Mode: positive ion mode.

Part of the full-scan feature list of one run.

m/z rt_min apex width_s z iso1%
315.061 0.40 7.6e3 2 - -
112.050 0.40 6.9e3 2 - -
346.042 0.40 5.4e3 2 - -
136.062 0.40 4.9e3 1 - -
486.284 0.40 4.8e3 1 - -
311.968 0.40 4.7e3 6 - -
314.085 0.40 4.3e3 2 - -
428.289 0.40 4.2e3 2 - -
627.386 0.40 4.1e3 1 - -
373.221 0.40 4.0e3 1 - -
390.236 0.40 3.1e3 2 - -
212.094 0.40 3.1e3 1 - -
360.225 0.40 3.1e3 1 - -
487.289 0.40 2.8e3 2 - -
473.278 0.40 2.7e3 1 - -
330.061 0.40 2.7e3 2 - -
88.022 0.40 2.6e3 2 - -
192.160 0.40 8.6e3 2 - -
172.134 0.40 5.0e3 2 - -
515.149 0.40 2.9e3 2 2 38
271.154 0.40 2.6e3 2 - -
405.211 0.41 1.5e4 2 1 17
204.380 0.41 1.0e4 1 - -
145.051 0.41 9.1e3 2 - -
316.997 0.41 5.2e3 6 - -
207.986 0.41 3.2e3 9 - -
192.031 0.41 2.8e3 2 - -
283.985 0.41 3.0e3 4 - -
131.930 0.41 2.6e3 8 - -
172.957 0.42 3.1e3 4 - -
265.023 0.42 1.1e4 7 - -
161.981 0.42 4.4e3 7 - -
296.067 0.42 3.4e3 3 - -
249.046 0.42 2.6e3 10 - -
136.932 0.43 1.4e4 9 - -
204.997 0.43 8.7e3 7 - -
193.931 0.43 5.5e3 7 - -
218.983 0.43 7.6e3 7 - -
130.526 0.43 3.2e3 6 - -
229.155 0.43 3.2e3 3 - -
179.991 0.43 3.0e3 10 - -
218.154 0.44 4.1e3 7 - -
223.965 0.44 3.4e3 8 - -
163.972 0.44 2.6e3 6 - -
311.962 0.44 3.8e3 2 - -
139.531 0.45 3.2e3 8 - -
169.043 0.46 4.1e3 6 - -
112.007 0.46 3.1e3 7 - -
195.969 0.46 1.7e4 10 - -
236.999 0.46 2.9e3 3 - -
270.952 0.46 2.6e3 3 - -
156.042 0.48 3.9e3 7 - -
236.995 0.49 3.2e3 7 - -
145.001 0.51 2.6e3 4 - -
123.040 0.51 5.2e3 7 - -
255.945 0.51 3.5e3 7 - -
257.979 0.51 3.1e3 4 - -
214.918 0.52 9.4e3 5 - -
141.002 0.52 1.3e4 1 - -
77.039 0.52 1.0e4 1 - -
88.023 0.52 7.4e3 1 - -
151.036 0.52 5.9e3 7 - -
160.134 0.53 1.3e4 2 1 8
152.056 0.53 1.2e4 2 - -
159.969 0.53 9.4e3 8 - -
174.041 0.53 5.3e3 2 - -
315.050 0.53 4.0e3 3 - -
190.011 0.53 3.1e3 3 - -
220.026 0.53 3.1e3 4 - -
188.130 0.53 3.0e3 3 - -
202.039 0.53 5.4e3 2 - -
136.062 0.53 4.1e3 2 - -
434.116 0.53 3.1e3 2 - -
125.071 0.53 3.0e3 2 - -
515.145 0.54 9.3e3 2 2 42
196.986 0.54 4.7e3 1 - -
113.034 0.54 1.2e4 1 - -
186.112 0.54 1.1e4 2 - -
112.050 0.54 9.4e3 2 - -
596.170 0.54 6.5e3 2 2 48
361.184 0.54 6.3e3 2 - -
324.062 0.54 5.5e3 2 - -
346.039 0.54 3.4e3 2 - -
368.989 0.54 2.9e3 2 - -
139.018 0.55 8.0e3 8 - -
192.160 0.55 6.2e3 2 - -
223.008 0.55 3.0e3 4 - -
113.964 0.55 1.8e4 264 1 6
237.030 0.55 1.4e4 2 - -
152.003 0.55 1.2e4 2 1 6
110.009 0.55 1.2e4 10 - -
226.961 0.55 1.1e4 3 - -
234.028 0.55 9.9e3 3 - -
278.054 0.55 9.2e3 1 - -
201.006 0.55 8.4e3 2 - -
110.976 0.55 7.5e3 2 - -
154.990 0.55 7.3e3 160 - -
136.023 0.55 6.8e3 2 - -
309.049 0.55 6.8e3 2 - -
393.001 0.55 5.9e3 2 - -
279.092 0.55 5.2e3 3 - -
362.010 0.55 4.6e3 3 - -
365.007 0.55 4.5e3 2 1 13
229.049 0.55 3.3e3 2 - -
424.991 0.55 3.1e3 3 - -
316.990 0.55 3.1e3 3 - -
346.997 0.56 1.5e4 2 - -
170.012 0.56 1.5e4 2 - -
297.014 0.56 7.5e3 2 - -
252.988 0.56 6.4e3 3 - -
167.510 0.56 5.5e3 3 - -
154.035 0.56 3.5e3 2 - -
424.996 0.56 3.3e3 2 - -
377.025 0.56 3.3e3 2 - -
320.978 0.56 3.1e3 3 - -
459.012 0.56 2.8e3 2 - -
302.970 0.56 9.3e3 3 1 8
204.380 0.56 7.4e3 1 - -
145.051 0.56 7.4e3 2 - -
158.505 0.56 5.2e3 3 - -
320.983 0.56 3.3e3 3 - -
144.102 0.56 2.9e3 3 - -
96.045 0.57 4.3e3 2 - -
265.023 0.58 1.6e4 3 - -
439.013 0.58 2.8e3 3 - -
317.984 0.58 2.6e3 5 - -
265.026 0.59 1.5e4 3 - -
324.046 0.59 1.0e4 2 1 14
258.946 0.59 4.9e3 6 - -
216.017 0.59 4.1e3 2 - -
288.027 0.59 3.3e3 2 - -
401.060 0.59 3.1e3 2 - -
193.003 0.60 2.0e4 3 - -
311.030 0.60 1.6e4 2 1 12
409.001 0.60 1.5e4 2 1 12
160.030 0.60 9.0e3 2 - -
156.020 0.60 7.8e3 2 - -
341.058 0.60 4.4e3 2 1 34
292.000 0.60 3.7e3 2 2 30
280.037 0.60 3.2e3 3 - -
394.982 0.60 3.0e3 3 - -
208.978 0.60 2.9e3 2 - -
272.967 0.60 1.5e4 3 - -
295.063 0.60 1.3e4 3 - -
117.520 0.60 9.3e3 3 - -
236.973 0.60 9.1e3 3 - -
120.020 0.60 5.2e3 3 - -
108.514 0.60 4.3e3 3 - -
126.524 0.60 3.8e3 3 - -
327.001 0.60 3.2e3 2 - -
94.040 0.60 2.6e3 3 - -
239.006 0.61 7.5e3 2 - -
255.997 0.61 3.2e3 1 - -
297.028 0.61 2.9e3 3 - -
350.955 0.61 4.0e3 3 - -
128.951 0.64 1.3e4 345 - -
229.155 0.64 8.0e3 4 1 12
169.044 0.65 3.3e3 6 - -
182.985 0.66 2.6e3 14 - -
282.119 0.67 6.6e3 3 1 13
405.207 0.67 1.4e4 3 1 16
255.003 0.67 4.9e3 8 - -
257.063 0.68 4.0e3 3 - -
278.020 0.68 2.9e3 3 - -
130.050 0.68 2.1e4 3 - -
136.014 0.68 1.0e4 2 - -
223.032 0.68 4.9e3 5 2 14
250.025 0.68 4.1e3 2 - -
167.996 0.68 3.7e3 3 - -
158.154 0.68 3.3e3 4 - -
236.992 0.69 2.0e4 4 - -
273.041 0.69 9.6e3 4 - -
227.035 0.69 6.8e3 3 1 8
296.031 0.69 3.7e3 4 - -
320.946 0.69 3.3e3 4 - -
229.976 0.69 3.0e3 4 - -
84.045 0.69 2.8e3 3 - -
334.113 0.69 2.7e3 4 1 17
209.024 0.69 2.6e3 3 - -
232.013 0.70 6.2e3 3 - -
241.156 0.70 6.4e3 4 - -
141.958 0.73 1.7e4 78 - -
249.152 0.74 2.8e3 6 - -
159.968 0.75 1.3e4 77 - -
274.965 0.75 2.7e3 7 - -
220.023 0.76 7.2e3 14 - -
357.081 0.77 2.9e3 9 - -
206.048 0.79 8.2e3 5 - -
258.130 0.82 3.8e3 11 - -
218.980 0.82 2.7e3 8 - -
364.062 0.82 4.4e3 9 - -
173.001 0.82 3.6e3 17 - -
181.025 0.83 8.8e3 3 - -
162.530 0.83 6.9e3 5 - -
397.003 0.83 3.1e3 6 1 28
346.019 0.83 6.3e3 6 - -
412.981 0.83 4.8e3 6 - -
364.068 0.83 4.2e3 5 - -
264.051 0.83 3.9e3 3 - -
213.511 0.83 2.9e3 6 - -
